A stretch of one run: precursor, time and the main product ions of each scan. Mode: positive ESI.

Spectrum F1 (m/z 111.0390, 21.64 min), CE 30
Product m/z|intensity
78.9993|201
88.0046|999
97.0098|150

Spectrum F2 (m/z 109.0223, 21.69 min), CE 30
Product m/z|intensity
51.0769|381
67.0542|891
67.9349|639
77.0016|453
77.9989|587
79.9881|481
86.0069|999
87.0041|858

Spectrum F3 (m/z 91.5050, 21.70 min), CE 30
Product m/z|intensity
52.0185|553
59.9304|136
79.9970|207
89.0024|999

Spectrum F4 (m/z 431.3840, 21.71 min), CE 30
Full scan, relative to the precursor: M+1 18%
Product m/z|intensity
107.9666|999
174.0490|208
291.8015|244
305.0281|241

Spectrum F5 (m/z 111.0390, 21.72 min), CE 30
Product m/z|intensity
78.9993|196
88.0047|999
97.0097|137

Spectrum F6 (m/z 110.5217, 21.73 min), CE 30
Product m/z|intensity
77.9992|165
78.9993|204
87.0045|222
88.0047|999
97.0098|134

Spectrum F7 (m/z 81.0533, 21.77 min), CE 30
Product m/z|intensity
54.0341|132
56.9651|589
70.0128|23
79.0182|24
79.0545|21
81.0533|999

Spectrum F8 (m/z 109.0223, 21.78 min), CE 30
Product m/z|intensity
67.0545|506
67.9346|533
74.9975|485
77.0012|999
77.9989|709
86.0071|499
87.0041|879

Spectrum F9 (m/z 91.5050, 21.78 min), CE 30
Product m/z|intensity
52.0186|503
59.9304|132
60.9379|46
76.9950|46
79.9968|259
84.9116|42
89.0024|999

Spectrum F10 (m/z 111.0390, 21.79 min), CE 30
Product m/z|intensity
78.9993|210
88.0047|999
97.0097|148

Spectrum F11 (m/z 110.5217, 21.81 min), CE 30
Product m/z|intensity
77.9991|211
78.9993|214
87.0045|174
88.0047|999
97.0097|152

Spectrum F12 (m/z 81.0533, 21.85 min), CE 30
Product m/z|intensity
54.0341|136
56.9651|644
70.0127|32
79.0181|27
81.0533|999

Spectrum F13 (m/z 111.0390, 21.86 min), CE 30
Product m/z|intensity
78.9993|214
88.0047|999
97.0098|152

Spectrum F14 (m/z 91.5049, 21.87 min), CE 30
Product m/z|intensity
52.0185|437
59.9305|90
65.0264|48
79.9971|200
88.0050|39
89.0024|999

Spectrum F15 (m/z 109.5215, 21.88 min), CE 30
Product m/z|intensity
67.0544|70
68.9822|56
71.0283|37
77.0011|72
77.9991|876
82.0141|44
86.0067|60
87.0044|999
100.0246|43
105.0033|89

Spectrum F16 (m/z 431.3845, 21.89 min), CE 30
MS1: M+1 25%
Product m/z|intensity
78.4916|215
107.9669|999
129.7493|198
138.3763|223
144.5690|196
209.6426|450

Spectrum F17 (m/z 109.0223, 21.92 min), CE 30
Product m/z|intensity
67.0540|856
67.9349|840
77.0011|999
77.9988|696
87.0044|823
99.0541|476

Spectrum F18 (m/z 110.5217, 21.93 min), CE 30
Product m/z|intensity
77.9990|249
78.9992|253
87.0044|186
88.0046|999
97.0096|141

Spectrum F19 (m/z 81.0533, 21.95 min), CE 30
Product m/z|intensity
54.0342|165
56.9651|662
70.0126|30
79.0183|29
81.0533|999

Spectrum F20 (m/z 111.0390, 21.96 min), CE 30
Product m/z|intensity
78.9993|236
88.0046|999
97.0096|150

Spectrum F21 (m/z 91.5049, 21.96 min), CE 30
Product m/z|intensity
52.0185|479
56.9646|48
59.9304|70
65.0261|73
76.9332|40
79.9968|174
89.0023|999

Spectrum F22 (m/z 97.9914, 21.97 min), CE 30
Product m/z|intensity
56.9425|540
56.9650|299
59.0237|71
65.0107|77
72.9370|288
77.9990|250
81.0704|999
87.0043|320
90.9481|123

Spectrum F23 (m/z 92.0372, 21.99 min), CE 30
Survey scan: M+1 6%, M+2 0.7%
Product m/z|intensity
52.0185|999
59.9305|178
65.0262|91
79.9969|134
89.0023|896
90.0009|135
92.0374|126

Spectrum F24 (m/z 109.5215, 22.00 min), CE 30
Product m/z|intensity
67.0545|80
77.0012|47
77.9991|875
82.0142|37
87.0044|999
96.0096|51
100.0247|53
105.0035|47

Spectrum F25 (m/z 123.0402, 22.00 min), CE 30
Product m/z|intensity
66.9044|704
72.9370|759
88.9487|738
95.0492|987
113.9636|999

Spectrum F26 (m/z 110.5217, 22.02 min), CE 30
Product m/z|intensity
77.9991|211
78.9993|233
87.0044|194
88.0046|999
97.0097|131

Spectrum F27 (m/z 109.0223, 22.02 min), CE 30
Product m/z|intensity
67.0542|710
67.9351|813
77.0011|856
77.9991|793
86.0069|999
87.0047|721

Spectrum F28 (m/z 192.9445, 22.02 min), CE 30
Product m/z|intensity
107.9669|999
119.0863|39
137.0964|166
151.9498|48
175.1487|79

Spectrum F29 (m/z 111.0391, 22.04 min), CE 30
Product m/z|intensity
78.9993|208
88.0047|999
97.0098|150

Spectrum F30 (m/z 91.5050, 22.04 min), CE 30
Product m/z|intensity
52.0186|581
59.9305|112
79.9969|193
88.0045|42
89.0024|999

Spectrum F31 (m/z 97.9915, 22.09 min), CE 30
Product m/z|intensity
56.9426|443
56.9651|422
72.9371|251
77.9993|206
79.0547|98
80.9341|73
81.0705|999
87.0043|420
90.9477|118

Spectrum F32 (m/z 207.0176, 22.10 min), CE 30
Product m/z|intensity
73.0285|176
84.0851|134
115.9643|999
165.9908|300

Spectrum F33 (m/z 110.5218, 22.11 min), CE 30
Product m/z|intensity
77.9992|203
78.9993|210
87.0045|172
88.0047|999
97.0098|139

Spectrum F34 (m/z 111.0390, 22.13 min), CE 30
Product m/z|intensity
78.9993|216
88.0046|999
97.0098|134

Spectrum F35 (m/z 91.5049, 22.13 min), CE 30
Product m/z|intensity
52.0185|578
56.9652|47
59.9305|132
79.9971|277
89.0023|999

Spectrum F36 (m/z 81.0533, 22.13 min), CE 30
Product m/z|intensity
54.0342|113
56.9651|573
79.0182|22
79.0545|22
81.0533|999

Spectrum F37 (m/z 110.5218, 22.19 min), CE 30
Product m/z|intensity
77.9991|193
78.9992|229
87.0045|192
88.0046|999
97.0097|131

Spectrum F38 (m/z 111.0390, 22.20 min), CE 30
Product m/z|intensity
78.9993|189
88.0046|999
97.0098|150

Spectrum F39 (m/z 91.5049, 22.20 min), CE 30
Product m/z|intensity
52.0186|510
57.9351|43
59.0378|40
59.9305|167
65.0264|77
79.9969|128
88.0044|50
89.0023|999

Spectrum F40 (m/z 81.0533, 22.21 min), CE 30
Product m/z|intensity
54.0341|137
56.9651|561
70.0126|21
79.0178|23
79.0544|22
81.0533|999

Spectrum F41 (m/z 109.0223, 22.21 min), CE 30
Product m/z|intensity
67.0543|999
67.9350|539
68.0166|286
77.0013|616
77.9990|877
79.8992|267
86.0068|986
87.0045|803

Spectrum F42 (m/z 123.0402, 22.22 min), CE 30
Product m/z|intensity
72.9371|999
81.0704|643
95.0495|731

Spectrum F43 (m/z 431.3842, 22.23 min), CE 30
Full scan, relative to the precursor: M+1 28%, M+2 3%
Product m/z|intensity
67.0542|297
81.0705|630
95.0856|485
107.9669|999
116.0407|298
123.1165|329
163.1486|324
173.1323|363
175.1484|331
228.1961|508

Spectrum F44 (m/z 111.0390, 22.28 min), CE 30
Product m/z|intensity
78.9992|210
88.0046|999
97.0097|161

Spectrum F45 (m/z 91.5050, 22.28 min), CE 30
Product m/z|intensity
52.0185|471
59.9305|126
65.0260|63
79.9971|173
88.0047|102
89.0024|999

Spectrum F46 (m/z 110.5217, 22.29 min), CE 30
Product m/z|intensity
77.9991|194
78.9993|229
87.0045|198
88.0047|999
97.0098|116

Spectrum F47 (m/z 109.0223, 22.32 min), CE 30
Product m/z|intensity
67.0543|999
77.0014|520
77.9991|584
81.0706|458
86.0067|611
87.0046|623

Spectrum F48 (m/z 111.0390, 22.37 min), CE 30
Product m/z|intensity
78.9992|198
88.0046|999
97.0098|127

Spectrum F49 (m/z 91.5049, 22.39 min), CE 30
Product m/z|intensity
52.0185|468
59.0003|38
59.9308|131
65.0263|59
79.9055|44
79.9976|157
88.0051|42
89.0023|999

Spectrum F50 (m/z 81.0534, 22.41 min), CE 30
Product m/z|intensity
54.0342|169
56.9651|699
79.0182|29
79.0543|28
81.0533|999

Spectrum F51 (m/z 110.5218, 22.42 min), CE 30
Product m/z|intensity
77.9991|226
78.9993|205
87.0045|240
88.0047|999
97.0099|140

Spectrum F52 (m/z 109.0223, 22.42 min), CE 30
Product m/z|intensity
67.0545|947
67.9350|796
77.0012|976
77.9992|515
86.0068|999
87.0045|837

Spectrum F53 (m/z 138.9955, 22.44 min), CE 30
Product m/z|intensity
116.9714|999
121.0401|501
125.1034|534

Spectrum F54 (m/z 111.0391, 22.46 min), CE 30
Product m/z|intensity
78.9993|195
88.0046|999
97.0098|151

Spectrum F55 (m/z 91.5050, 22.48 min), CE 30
Product m/z|intensity
52.0186|517
59.9304|124
65.0260|49
79.9968|165
89.0023|999

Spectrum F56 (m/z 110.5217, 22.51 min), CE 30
Product m/z|intensity
77.9991|244
78.9992|256
87.0044|259
88.0046|999
97.0099|124

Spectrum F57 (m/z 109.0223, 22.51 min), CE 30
Product m/z|intensity
67.0543|732
67.9350|810
77.0013|999
77.9991|889
86.0068|793
87.0044|624

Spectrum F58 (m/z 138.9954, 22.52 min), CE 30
Product m/z|intensity
52.7572|856
54.4000|711
66.9347|785
88.3677|737
89.5636|729
116.9718|999
119.7968|675

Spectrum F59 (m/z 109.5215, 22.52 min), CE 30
Product m/z|intensity
67.0545|33
67.9349|60
68.9822|39
77.0011|93
77.9991|897
82.0139|43
86.0066|58
86.0153|31
87.0044|999
100.0243|76

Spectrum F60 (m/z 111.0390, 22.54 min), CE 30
Product m/z|intensity
78.9993|199
88.0047|999
97.0098|131

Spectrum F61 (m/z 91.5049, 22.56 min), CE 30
Product m/z|intensity
52.0186|463
59.9305|145
65.0263|65
79.9971|170
88.0045|59
89.0023|999

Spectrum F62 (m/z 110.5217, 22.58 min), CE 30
Product m/z|intensity
77.9991|252
78.9993|198
87.0045|262
88.0046|999
97.0098|162

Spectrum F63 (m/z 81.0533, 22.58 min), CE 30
Product m/z|intensity
54.0341|139
56.9651|507
70.0126|25
79.0180|16
79.0545|25
81.0533|999

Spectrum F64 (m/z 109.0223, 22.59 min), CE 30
Product m/z|intensity
67.0542|740
67.9351|392
77.0013|999
77.9989|365
86.0067|912
87.0044|975
107.0177|314

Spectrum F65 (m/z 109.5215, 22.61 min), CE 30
Product m/z|intensity
67.0544|57
67.9347|39
68.9822|36
77.9991|859
82.0144|43
86.0067|74
87.0045|999
95.0739|30
100.0242|69
105.0032|59

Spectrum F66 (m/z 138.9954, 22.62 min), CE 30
Product m/z|intensity
89.9801|419
116.9718|999

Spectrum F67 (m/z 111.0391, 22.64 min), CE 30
Product m/z|intensity
78.9993|219
88.0047|999
97.0098|135

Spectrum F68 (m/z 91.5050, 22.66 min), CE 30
Product m/z|intensity
52.0186|581
59.9307|116
65.0264|44
70.9245|52
79.9970|174
89.0023|999

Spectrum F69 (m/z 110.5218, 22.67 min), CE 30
Product m/z|intensity
77.9992|252
78.9993|246
87.0045|267
88.0047|999
97.0096|128

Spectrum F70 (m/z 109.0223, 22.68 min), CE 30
Product m/z|intensity
67.0543|565
67.9349|489
75.0273|250
77.0011|658
77.9991|557
86.0068|403
87.0043|999

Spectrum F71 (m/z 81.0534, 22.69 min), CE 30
Product m/z|intensity
53.0390|18
54.0342|151
56.9651|514
70.0125|24
79.0182|21
79.0545|20
81.0533|999

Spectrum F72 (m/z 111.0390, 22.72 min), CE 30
Product m/z|intensity
78.9993|202
88.0046|999
97.0097|143

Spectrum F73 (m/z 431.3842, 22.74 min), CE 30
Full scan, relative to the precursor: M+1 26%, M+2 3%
Product m/z|intensity
55.0545|407
81.0703|999
83.0858|785
95.0857|941
107.9667|900
163.1480|574
173.1324|492
175.1484|611
209.1697|770
228.1961|663

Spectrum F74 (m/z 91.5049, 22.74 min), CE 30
Product m/z|intensity
52.0185|502
59.9305|107
65.0258|45
71.9742|34
79.9969|129
88.0047|49
89.0023|999

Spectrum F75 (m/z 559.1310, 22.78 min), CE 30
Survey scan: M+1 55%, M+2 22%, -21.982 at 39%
Product m/z|intensity
102.1040|51
107.9671|92
398.1353|54
415.7870|55
559.1317|999

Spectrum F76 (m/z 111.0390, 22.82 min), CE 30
Product m/z|intensity
78.9993|209
88.0046|999
97.0097|148

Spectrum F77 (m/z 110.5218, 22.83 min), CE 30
Product m/z|intensity
77.9992|200
78.9993|222
87.0045|215
88.0046|999
97.0097|131

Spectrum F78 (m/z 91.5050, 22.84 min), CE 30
Product m/z|intensity
52.0186|503
59.9306|77
79.9970|200
89.0023|999

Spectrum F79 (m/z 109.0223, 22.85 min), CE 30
Product m/z|intensity
67.0543|574
67.9350|361
77.0011|726
77.9990|847
81.0703|303
86.0067|999
86.9671|327
87.0046|595

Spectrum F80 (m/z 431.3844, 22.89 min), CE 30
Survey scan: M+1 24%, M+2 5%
Product m/z|intensity
81.0703|910
83.0861|818
95.0857|845
97.0652|347
97.1017|379
107.0852|379
107.9668|999
163.1479|919
175.1481|548
228.1954|562

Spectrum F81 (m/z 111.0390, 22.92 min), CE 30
Product m/z|intensity
78.9993|214
88.0046|999
97.0097|154

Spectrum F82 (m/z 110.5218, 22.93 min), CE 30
Product m/z|intensity
77.9991|235
78.9993|218
87.0045|219
88.0047|999
97.0096|140

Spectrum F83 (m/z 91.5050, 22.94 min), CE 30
Product m/z|intensity
52.0186|519
59.9305|143
76.9333|46
79.9967|242
89.0023|999

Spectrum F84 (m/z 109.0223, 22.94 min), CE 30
Product m/z|intensity
67.0541|731
67.9350|397
77.0010|999
77.9991|743
86.0070|610
87.0043|852

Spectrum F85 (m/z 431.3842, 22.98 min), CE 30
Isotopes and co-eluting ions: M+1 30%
Product m/z|intensity
81.0706|537
83.0861|308
97.1010|356
107.9671|999
116.8627|268
209.9318|329
209.9517|410
239.2215|346
383.8312|307

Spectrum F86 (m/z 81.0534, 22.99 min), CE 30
Product m/z|intensity
54.0342|133
56.9651|520
70.0127|30
79.0183|20
79.0545|22
81.0533|999

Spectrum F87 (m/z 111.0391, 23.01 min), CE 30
Product m/z|intensity
78.9993|229
88.0046|999
97.0098|131

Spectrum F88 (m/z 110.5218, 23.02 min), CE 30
Product m/z|intensity
77.9991|282
78.9993|246
87.0044|290
88.0046|999
97.0098|169

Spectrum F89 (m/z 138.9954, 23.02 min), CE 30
Product m/z|intensity
52.2203|379
56.5054|389
90.6365|417
109.8088|411
116.9717|999

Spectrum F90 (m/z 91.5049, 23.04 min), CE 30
Product m/z|intensity
52.0185|458
59.9305|111
79.9970|155
88.0046|61
89.0024|999

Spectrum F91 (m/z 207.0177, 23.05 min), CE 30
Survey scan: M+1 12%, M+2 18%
Product m/z|intensity
87.1297|160
115.9639|999
117.1708|144
161.1006|192

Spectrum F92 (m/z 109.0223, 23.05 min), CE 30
Product m/z|intensity
67.0541|849
67.9350|567
77.0010|999
77.9991|436
86.0065|763
87.0046|732

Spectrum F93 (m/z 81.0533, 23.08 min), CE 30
Product m/z|intensity
54.0342|159
56.9651|524
70.0127|25
79.0181|23
79.0545|18
81.0533|999

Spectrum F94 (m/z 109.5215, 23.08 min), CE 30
Product m/z|intensity
67.0542|55
67.9348|36
77.0011|66
77.9991|999
82.0140|47
86.0067|39
87.0045|966
96.0097|56
100.0241|47
105.0031|56

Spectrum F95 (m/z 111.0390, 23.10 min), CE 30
Product m/z|intensity
78.9993|206
88.0047|999
97.0097|158

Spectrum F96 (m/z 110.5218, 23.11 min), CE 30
Product m/z|intensity
77.9991|239
78.9993|292
87.0045|250
88.0047|999
97.0097|138

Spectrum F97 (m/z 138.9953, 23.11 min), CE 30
Product m/z|intensity
71.7267|586
89.7486|563
116.9716|999
125.2542|613
126.2307|626

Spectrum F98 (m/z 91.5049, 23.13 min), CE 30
Product m/z|intensity
52.0185|543
55.0418|44
56.9653|35
59.9304|166
65.0263|54
79.9969|272
88.0046|70
89.0024|999

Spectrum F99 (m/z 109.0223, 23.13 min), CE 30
Product m/z|intensity
67.0542|336
67.9350|397
77.0011|999
77.9991|479
86.0069|580
87.0045|618

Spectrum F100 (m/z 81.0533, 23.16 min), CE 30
Product m/z|intensity
54.0341|93
56.9651|598
79.0181|20
81.0533|999

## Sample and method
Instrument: Thermo Q Exactive Orbitrap
Study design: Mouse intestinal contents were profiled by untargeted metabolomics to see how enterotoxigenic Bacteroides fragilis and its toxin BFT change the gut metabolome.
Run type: pooled QC
This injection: chromatography: Reversed phase; Thermo Hypersil GOLD aQ (100 x 2.1mm,1.9um); material: Feces
Project: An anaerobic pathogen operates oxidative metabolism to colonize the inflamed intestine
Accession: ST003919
